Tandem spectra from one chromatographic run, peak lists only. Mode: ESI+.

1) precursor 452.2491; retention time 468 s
115.0754|1000
129.0183|476
139.0027|56
157.0134|161
185.0810|210
203.0914|34
217.0346|91
243.0863|35
273.0967|31
285.1331|57
303.1436|35

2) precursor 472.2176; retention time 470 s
257.1176|434
285.1122|685
299.1272|467
303.1225|485
317.1386|651
327.1231|438
331.1236|434
345.1337|935
359.1498|437
363.1448|613
373.1262|475
377.1594|773
391.1358|702
405.1505|682
412.1667|447
423.1649|1000
437.1789|652
447.3484|418

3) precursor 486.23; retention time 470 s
257.1177|540
285.1127|622
299.1273|713
313.1434|668
317.1384|721
327.1233|545
331.1547|622
341.1390|626
359.1121|558
359.1499|1000
377.1612|818
387.1434|791
391.1783|806
401.1570|575
405.1511|648
419.1703|983
437.1889|875
451.2046|653

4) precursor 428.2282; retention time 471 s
255.1385|535
273.1126|534
273.1487|719
283.1330|590
287.1276|589
291.1226|553
301.1435|881
315.1588|805
319.1176|777
319.1547|528
333.1329|693
333.1705|927
343.1549|550
351.1443|678
361.1655|1000
379.1378|855
379.1762|996
393.1971|734

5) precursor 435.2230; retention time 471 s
115.0755|1000
129.0183|248
139.0027|78
157.0133|194
183.0654|37
185.0810|114
211.0603|40
285.1332|78

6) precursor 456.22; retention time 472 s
131.0704|861
241.1223|432
269.1173|525
283.1327|441
287.1283|513
301.1434|562
311.1279|429
315.0854|437
329.1385|809
343.1539|527
347.1499|629
357.1339|425
361.1649|853
375.1422|502
379.1806|521
389.1598|933
407.1733|1000
421.1850|693

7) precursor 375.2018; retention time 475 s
111.0078|45
129.0183|81
139.0027|535
157.0134|1000
175.0240|82
185.0809|51
213.0758|168
359.0293|39

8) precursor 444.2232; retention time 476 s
215.1067|520
257.1178|607
271.1331|552
285.1121|620
289.1075|496
289.1433|593
299.1278|541
303.1228|497
317.1389|834
335.1122|658
335.1498|635
345.1338|667
349.1649|739
363.1449|634
367.1791|748
377.1596|823
395.1734|1000
409.1882|546

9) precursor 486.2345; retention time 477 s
115.0754|453
271.0972|473
285.1119|553
299.1278|686
313.1432|542
317.1387|632
327.1229|603
331.1539|452
341.1385|676
345.1335|574
359.1494|968
377.1614|659
387.1421|633
391.1786|783
405.1524|594
419.1736|834
437.1868|1000
447.3474|450

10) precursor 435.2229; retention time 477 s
115.0755|1000
129.0184|235
139.0027|69
157.0134|193
183.0655|33
185.0811|100
211.0603|33
217.0347|31
285.1333|78

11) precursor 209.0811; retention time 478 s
149.0235|611
163.0391|1000
177.0548|102

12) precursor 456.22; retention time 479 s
199.1332|810
241.1233|433
269.1174|513
273.1122|417
283.1327|429
287.1281|479
301.1434|667
315.1224|516
329.1384|792
343.1541|461
347.1494|622
357.1333|438
361.1646|669
375.1440|479
379.1790|499
389.1580|735
407.1733|1000
421.1854|598

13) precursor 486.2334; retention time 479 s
115.0754|489
239.1080|515
257.1177|518
271.1330|526
285.1120|527
299.1277|804
313.1436|618
327.1227|593
331.1546|614
341.1390|540
345.1335|492
359.1493|802
377.1607|852
387.1429|681
391.1794|865
405.1551|676
419.1710|956
437.1869|1000

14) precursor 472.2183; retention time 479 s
243.1031|453
257.1178|477
271.0963|443
285.1121|659
299.1278|535
303.1234|571
313.1067|566
317.1387|612
331.1178|544
345.1335|927
363.1442|735
373.1258|442
377.1595|788
391.1355|574
395.1731|444
405.1476|729
423.1626|1000
437.1781|469

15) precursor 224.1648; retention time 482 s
141.9587|18
150.0907|28
152.1071|32
155.9747|33
159.9698|28
163.0991|29
164.1065|184
178.1226|43
206.1543|578
224.1649|1000

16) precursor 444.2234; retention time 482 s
257.1177|528
271.1331|476
275.0914|430
275.1277|552
289.1074|478
289.1434|471
299.1278|450
303.1230|461
317.1387|829
335.1488|628
345.1333|541
349.1649|800
363.1439|531
367.1779|478
377.1597|1000
395.1317|478
395.1747|867
409.1872|486

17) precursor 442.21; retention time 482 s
245.1167|539
255.1022|575
273.1126|588
287.1279|722
301.1439|530
305.1384|697
315.1224|924
315.1592|549
333.1334|825
347.1489|933
347.1862|684
361.1281|647
365.1602|784
375.1430|775
375.1812|784
393.1534|1000
393.1929|806
407.1638|605

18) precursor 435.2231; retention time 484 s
115.0755|1000
129.0184|199
139.0027|41
157.0134|108
183.0656|58
185.0811|96

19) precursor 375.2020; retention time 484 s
91.0755|97
111.0078|49
129.0184|31
139.0028|642
157.0134|1000
175.0240|93
211.0604|60
213.0760|167
285.1332|69

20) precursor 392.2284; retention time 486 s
91.0754|45
99.0442|109
111.0075|32
135.0807|38
139.0027|488
157.0134|1000
163.0757|63
175.0239|93
181.0869|34
211.0603|42
213.0760|317
267.1228|41
283.1162|35
285.1335|106
311.1126|37
343.1475|39
357.1917|83
375.1795|50

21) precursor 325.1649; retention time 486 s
81.0701|134
99.0806|174
109.0649|186
127.0755|202
137.0599|868
139.0755|134
167.0705|378
177.0913|278
187.1118|212
205.1226|526
215.1070|230
229.1227|180
233.1175|1000
247.1332|156
251.1278|416
257.1175|272
275.1281|269
293.1385|200

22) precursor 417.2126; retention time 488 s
111.0078|62
113.0234|118
115.0755|306
129.0184|34
139.0027|534
157.0134|1000
175.0238|50
211.0603|408
213.0753|53
229.0700|90
241.1423|41
267.1225|200
285.1335|75
357.1918|270
399.2035|99

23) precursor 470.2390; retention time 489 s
283.1326|486
297.1482|519
301.1431|487
311.1273|521
315.1592|594
325.1417|497
329.1378|510
343.1541|778
357.1701|504
361.1275|627
371.1493|605
375.1409|527
375.1838|574
389.1607|585
403.1787|882
421.1447|586
421.1949|1000
435.2086|469

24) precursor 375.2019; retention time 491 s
91.0756|37
95.0858|37
99.0441|44
107.0858|38
111.0079|42
139.0027|553
157.0134|1000
175.0240|83
211.0594|43
213.0753|172
237.1292|42
241.1234|35
255.1386|44
269.1534|42
285.1335|47
297.1489|47
315.1594|54
343.1558|46

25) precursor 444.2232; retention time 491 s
243.1017|463
257.1173|707
275.1277|510
285.1123|490
289.1432|539
299.1272|558
303.1225|565
317.1386|873
335.1123|444
335.1491|670
345.1333|606
349.1651|703
363.1436|670
367.1762|472
377.1594|854
395.1319|511
395.1751|1000
409.1853|541

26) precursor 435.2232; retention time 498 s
113.0234|60
115.0755|1000
129.0184|158
139.0027|110
157.0134|244
185.0811|70
211.0603|65
285.1332|114
357.1929|82

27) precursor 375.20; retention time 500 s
111.0078|45
139.0028|630
157.0135|1000
175.0240|90
211.0605|51
213.0760|145
267.1230|31
285.1335|51

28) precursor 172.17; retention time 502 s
89.0711|7
116.1071|186
130.1592|165
172.1698|1000

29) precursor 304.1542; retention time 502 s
147.0443|1000
149.0599|113
156.1023|63
173.0601|45
184.0970|97
195.1019|44
223.1126|542
241.1227|611
244.1185|74
269.1173|271
287.1278|678
304.1551|47

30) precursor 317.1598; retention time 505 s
101.0235|70
111.0077|51
115.0755|32
119.0341|63
129.0184|1000
139.0027|324
143.0341|533
153.0184|38
157.0134|328
171.0290|474
183.0655|163
185.0811|665
217.1069|87
299.1486|173

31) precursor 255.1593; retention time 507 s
95.0857|65
107.0857|49
109.1014|177
111.0805|36
125.0962|50
135.0805|82
135.1167|39
137.0963|68
139.0755|125
149.1328|119
151.1484|117
153.0914|39
167.1433|78
191.1433|44
193.1591|38
195.1022|36
195.1382|1000
255.1601|79

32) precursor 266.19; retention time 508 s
100.1121|209
143.1181|35
225.1964|1000
266.1907|366

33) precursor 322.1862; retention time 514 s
129.0182|1000
139.0026|55
147.0289|36
157.0133|120
185.0809|718
203.0914|103
259.1539|67

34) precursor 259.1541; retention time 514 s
129.0183|1000
185.0811|104

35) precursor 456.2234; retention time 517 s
227.1084|382
241.1233|367
269.1173|545
287.1279|515
301.1433|579
311.1274|409
315.1226|486
319.1544|404
329.1383|671
347.1495|759
357.1324|416
361.1651|634
365.1591|366
375.1437|514
379.1762|466
389.1555|606
389.2042|476
407.1691|1000

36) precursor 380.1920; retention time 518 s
101.0599|1000
107.0856|48
129.0184|644
143.0341|354
185.0811|537
217.1068|181
225.1291|46
243.1384|62
257.1546|59
271.1333|50
285.1487|94
303.1588|85
313.1436|106
317.1760|85
331.1538|94
345.1701|152
348.1836|54
363.1811|144

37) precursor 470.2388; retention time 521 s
99.0441|805
283.1330|571
297.1484|533
311.1277|477
315.1226|422
315.1595|517
325.1436|515
329.1389|555
343.1546|834
357.1708|422
361.1674|510
371.1493|548
375.1810|660
379.1773|432
389.1607|579
403.1743|731
421.1922|1000
435.2017|433

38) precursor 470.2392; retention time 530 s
241.1237|465
259.1331|438
269.1173|440
283.1326|509
301.1430|473
311.1280|554
315.1220|529
315.1588|524
325.1435|452
329.1388|566
343.1544|864
361.1653|768
371.1490|589
375.1805|599
389.1602|664
403.1755|660
421.1924|1000
435.1999|522

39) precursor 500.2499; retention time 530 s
119.0858|531
215.1079|553
271.1328|562
295.1322|524
299.1277|638
313.1434|706
331.1540|621
341.1391|510
355.1544|496
359.1493|719
373.1644|817
391.1794|714
401.1599|673
405.1924|801
419.1711|791
433.1855|1000
451.1525|525
451.2066|800

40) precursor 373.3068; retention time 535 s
97.0761|60
107.0858|44
115.0867|1000
119.0857|40
130.0864|186
157.1007|40
172.0970|54
173.0947|38
263.1283|36
323.2701|88
337.2835|38
338.2695|47
341.1750|37
341.2802|127
355.1910|39
355.2963|223
356.2792|104
373.3063|179

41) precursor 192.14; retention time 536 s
100.0758|59
119.0494|1000
121.0048|147
130.0101|291
139.0154|35
150.0271|38
151.0286|127
192.1385|780

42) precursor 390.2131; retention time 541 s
83.0494|85
101.0599|154
111.0442|501
129.0548|217
147.0654|52
169.0862|164
171.1022|30
187.0968|1000
227.1282|123
245.1386|79
249.1122|30
341.1608|31
373.1866|992

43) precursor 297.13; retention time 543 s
91.0544|144
119.0493|144
121.0286|65
135.0441|67
147.0443|231
149.0236|402
163.0392|270
171.0290|123
177.0550|35
181.0500|69
191.0341|780
195.0654|72
209.0448|1000
223.0606|450
227.0918|289
265.1071|148

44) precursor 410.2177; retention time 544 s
119.0857|606
171.1170|536
179.1069|662
197.0812|582
227.1071|490
231.1391|468
255.1389|458
277.1437|775
283.1331|547
297.1489|407
301.1434|556
305.1385|526
315.1592|843
333.1699|855
343.1551|608
361.1651|1000
375.1792|542
393.1913|867

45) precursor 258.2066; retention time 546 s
81.0702|87
83.0858|68
93.0701|35
95.0857|81
97.1013|49
107.0857|74
111.0806|30
121.1013|57
163.1484|215
173.1328|83
180.1750|228
181.1590|100
198.1855|42
208.1699|51
226.1806|1000

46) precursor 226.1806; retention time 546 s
81.0701|237
83.0858|263
84.9599|136
91.0544|98
93.0702|117
95.0857|265
97.1015|174
107.0860|183
121.1015|164
124.1121|90
162.0077|171
163.1486|381
173.1328|107
180.1750|755
181.1591|158
198.1852|113
208.1698|92
226.1809|1000

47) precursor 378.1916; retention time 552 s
91.0545|46
107.0492|45
109.0286|144
109.0650|107
111.0442|40
129.0184|217
130.0217|67
135.0441|119
137.0599|1000
163.0756|421
181.0862|178
185.0811|67
186.0844|56
201.1123|53
225.1123|124
343.1924|33
361.1664|75
378.1936|144

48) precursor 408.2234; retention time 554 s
87.0442|51
129.0183|1000
157.0134|63
185.0810|883
203.0915|123
259.1541|167

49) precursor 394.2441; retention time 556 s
129.0184|1000
139.0027|34
157.0135|82
185.0811|957
203.0915|153
259.1542|167

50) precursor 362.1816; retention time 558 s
101.0599|1000
139.0028|105
157.0134|78
171.0291|172

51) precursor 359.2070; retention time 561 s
129.0183|1000
139.0027|133
147.0290|37
157.0134|312
183.0654|202
185.0811|558
213.0757|43
257.1380|51
359.2071|51

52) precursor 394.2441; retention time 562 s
129.0182|1000
139.0025|57
157.0132|146
183.0652|41
185.0808|677
257.1380|32
259.1539|108
341.1961|84
359.2069|59

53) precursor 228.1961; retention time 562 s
81.0702|387
83.0858|349
93.0700|134
95.0857|1000
97.0649|87
97.1013|243
107.0856|74
109.1014|633
111.0806|100
119.0857|181
123.1169|88
133.1013|206
147.1170|136
151.1485|107
175.1484|675
193.1589|287
211.1695|89
228.1965|111

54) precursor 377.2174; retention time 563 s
129.0183|1000
139.0026|66
157.0133|135
183.0654|32
185.0809|550
259.1540|32
341.1964|45

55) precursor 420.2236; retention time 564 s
101.0598|1000
139.0027|120
157.0134|185
213.0760|40

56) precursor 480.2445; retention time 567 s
101.0598|1000
113.0234|44
115.0754|493
139.0026|43
157.0133|100
285.1331|112
385.1861|71

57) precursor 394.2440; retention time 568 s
129.0183|1000
139.0026|63
157.0133|187
183.0655|36
185.0809|881
203.0914|81
213.0759|47
257.1382|35
259.1540|155
341.1963|182
359.2071|125

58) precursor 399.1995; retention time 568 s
267.1188|20
271.0777|43
284.0303|32
297.0454|41
298.0465|174
327.1417|550
343.1361|24
399.2030|1000

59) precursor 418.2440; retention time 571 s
83.0492|41
101.0598|217
111.0442|402
129.0547|509
147.0654|283
183.1018|257
201.1123|1000
245.1166|36
255.1592|60
305.1382|45
311.1485|40
329.1598|123
337.1647|48
401.2179|292

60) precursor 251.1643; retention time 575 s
107.0856|31
119.0856|40
131.0857|88
133.1012|31
145.1013|119
159.1171|30
173.1327|464
191.1068|38
191.1432|206
219.1384|1000
251.1635|147

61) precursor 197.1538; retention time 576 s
79.0544|6
81.0701|37
83.0493|25
83.0857|41
85.0650|7
95.0856|104
97.1012|47
109.0649|46
109.1013|46
123.0805|138
123.1167|8
126.0677|18
127.0754|94
137.0963|8
141.0910|41
151.1483|55
179.1431|8
197.1537|1000

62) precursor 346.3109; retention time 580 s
83.0858|13
100.1122|18
114.1279|314
135.0806|31
163.1119|20
177.1273|14
199.1330|12
233.1903|384
234.1855|25
247.2056|18
328.2997|27
346.3102|1000

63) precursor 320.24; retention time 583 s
101.0234|23
119.0339|20
129.0183|400
130.0217|197
139.0027|19
143.0340|91
144.0374|58
157.0132|17
185.0809|89
186.0844|124
320.2374|1000

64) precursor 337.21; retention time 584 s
101.0233|46
119.0339|38
129.0182|1000
130.0216|484
139.0025|36
143.0338|328
144.0372|207
157.0132|47
158.0166|31
185.0808|499
186.0842|696
217.1070|81
218.1106|147
260.1571|64

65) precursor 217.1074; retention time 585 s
101.0234|132
119.0340|151
129.0183|1000
143.0340|254
185.0811|44

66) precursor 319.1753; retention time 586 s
101.0234|66
111.0076|31
119.0340|31
129.0183|1000
139.0027|54
143.0340|326
157.0133|34
171.0289|35
185.0810|534
217.1072|34

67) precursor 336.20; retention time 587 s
101.0233|44
129.0182|1000
139.0027|40
143.0339|410
157.0132|42
171.0289|43
185.0809|911
217.1072|216
259.1540|51

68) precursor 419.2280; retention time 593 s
115.0754|424
129.0183|1000
139.0027|64
157.0133|122
185.0810|430

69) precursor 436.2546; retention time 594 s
115.0755|512
129.0183|1000
139.0026|61
157.0133|156
185.0810|624
217.0346|58
243.0863|69
259.1541|69

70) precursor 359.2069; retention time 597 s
111.0078|44
129.0184|961
139.0027|420
157.0134|1000
175.0239|37
183.0655|112
185.0811|523
211.0603|73
213.0760|152
267.1209|46
341.1967|223

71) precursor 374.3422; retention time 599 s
83.0857|7
85.1013|114
114.1278|107
126.1278|19
127.1482|11
135.0805|27
166.1228|22
191.1430|7
248.2009|17
261.2213|19
292.2633|16
356.3316|5
374.3415|1000

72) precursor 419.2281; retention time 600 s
115.0755|1000
129.0184|483
139.0028|65
157.0134|150
183.0655|42
185.0811|233

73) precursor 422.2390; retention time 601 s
101.0599|1000
129.0184|149
185.0811|105

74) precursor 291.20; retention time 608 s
85.1015|41
89.0599|71
121.1013|34
151.0969|32
157.1011|31
171.1171|41
231.1386|49
233.1540|37
241.1955|37
249.1851|1000
259.1334|35
259.1694|36
291.1987|222

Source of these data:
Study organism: Coral reef
Study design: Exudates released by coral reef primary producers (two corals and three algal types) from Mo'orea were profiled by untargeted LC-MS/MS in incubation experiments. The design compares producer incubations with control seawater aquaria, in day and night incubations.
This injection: material: seawater exudate (dissolved organic matter); setting: coral reef, Mo'orea (mesocosm incubation)
Data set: IIN - Coral Reef Metabolites Moorea
Accession: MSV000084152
